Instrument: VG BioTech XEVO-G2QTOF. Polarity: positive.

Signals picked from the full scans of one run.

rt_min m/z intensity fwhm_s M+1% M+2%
4.07 134.061 3.3e2 4 - -
4.07 449.226 1.9e2 7 - -
4.07 492.181 1.7e2 5 - -
4.07 308.116 1.5e2 7 - -
4.07 154.991 1.4e2 9 - -
4.07 271.167 1.3e2 8 - -
4.09 378.322 7.7e2 3 - -
4.09 347.258 5.6e2 5 - -
4.09 271.205 5.2e2 6 - -
4.09 583.221 4.6e2 6 - -
4.09 123.117 4.1e2 6 - -
4.09 537.362 2.9e2 3 - -
4.09 209.153 2.2e2 8 - -
4.09 231.049 2.2e2 9 - -
4.09 701.150 1.6e2 4 - -
4.11 463.326 7.0e2 6 - -
4.11 492.210 3.0e2 6 - -
4.11 121.064 2.0e2 31 - -
4.11 592.286 1.7e2 10 - -
4.11 825.376 1.6e2 6 - -
4.11 356.193 1.5e2 9 - -
4.15 203.180 5.6e2 9 - -
4.15 590.281 5.3e2 8 - -
4.15 237.184 4.6e2 12 - -
4.15 469.244 2.6e2 9 - -
4.15 450.217 1.3e2 7 - -
4.16 217.156 2.6e2 5 - -
4.16 487.256 1.6e2 6 - -
4.16 143.109 1.3e2 11 - -
4.16 113.964 1.3e2 13 - -
4.19 621.358 5.7e2 9 - -
4.19 441.293 2.2e2 11 - -
4.21 588.268 3.3e2 8 - -
4.21 309.115 3.3e2 4 - -
4.21 625.170 3.1e2 7 - -
4.21 205.088 2.0e2 8 - -
4.21 129.055 1.6e2 6 - -
4.23 459.301 4.7e2 11 - -
4.23 317.060 4.3e2 3 - -
4.23 521.373 2.0e2 8 - -
4.23 622.370 1.5e2 8 - -
4.24 590.284 7.9e2 8 - -
4.24 145.050 6.7e2 4 - -
4.24 265.163 4.9e2 9 - -
4.24 624.270 4.5e2 6 - -
4.24 127.039 4.2e2 14 - -
4.24 85.028 3.0e2 10 - -
4.24 590.254 1.9e2 6 - -
4.24 220.178 1.6e2 8 - -
4.24 639.366 1.5e2 8 - -
4.28 463.323 5.7e2 7 - -
4.28 609.280 4.9e2 7 - -
4.28 654.247 2.9e2 6 - -
4.28 251.170 1.9e2 10 - -
4.28 147.044 1.6e2 7 - -
4.28 159.114 1.3e2 13 - -
4.30 314.141 7.0e2 7 - -
4.30 406.212 3.4e2 4 - -
4.30 510.209 3.4e2 7 - -
4.30 611.279 1.3e2 10 - -
4.31 253.181 6.0e2 8 - -
4.31 467.248 3.8e2 8 - -
4.31 236.142 3.6e2 6 - -
4.31 754.353 2.6e2 14 - -
4.31 755.337 1.9e2 5 - -
4.31 89.506 1.4e2 11 - -
4.33 466.185 7.2e2 5 - -
4.33 527.203 4.3e2 8 - -
4.33 485.254 3.8e2 7 - -
4.33 607.257 3.7e2 7 - -
4.33 503.255 2.8e2 11 - -
4.33 199.150 2.5e2 11 - -
4.33 565.221 2.5e2 8 - -
4.33 141.094 2.4e2 8 - -
4.33 186.955 2.0e2 13 - -
4.33 135.113 2.0e2 8 - -
4.33 458.299 1.6e2 7 - -
4.33 125.059 1.4e2 7 - -
4.33 141.053 1.4e2 4 - -
4.34 621.349 5.6e2 6 33 -
4.34 753.315 3.0e2 3 - -
4.34 329.248 2.4e2 8 - -
4.34 112.018 2.2e2 4 - -
4.34 626.277 1.7e2 5 - -
4.34 143.105 1.4e2 12 - -
4.35 469.245 7.1e2 6 47 -
4.35 233.151 3.2e2 12 - -
4.35 311.234 3.1e2 6 - -
4.35 151.074 3.1e2 8 - -
4.35 459.290 2.4e2 5 - -
4.35 237.152 2.1e2 15 - -
4.35 405.197 1.6e2 6 - -
4.35 492.206 1.6e2 5 - -
4.35 612.312 1.6e2 9 - -
4.35 405.270 1.5e2 7 - -
4.35 450.233 1.4e2 6 - -
4.36 487.271 6.1e2 4 - -
4.36 441.301 4.9e2 8 - -
4.36 187.099 3.4e2 5 - -
4.36 594.220 3.3e2 6 - -
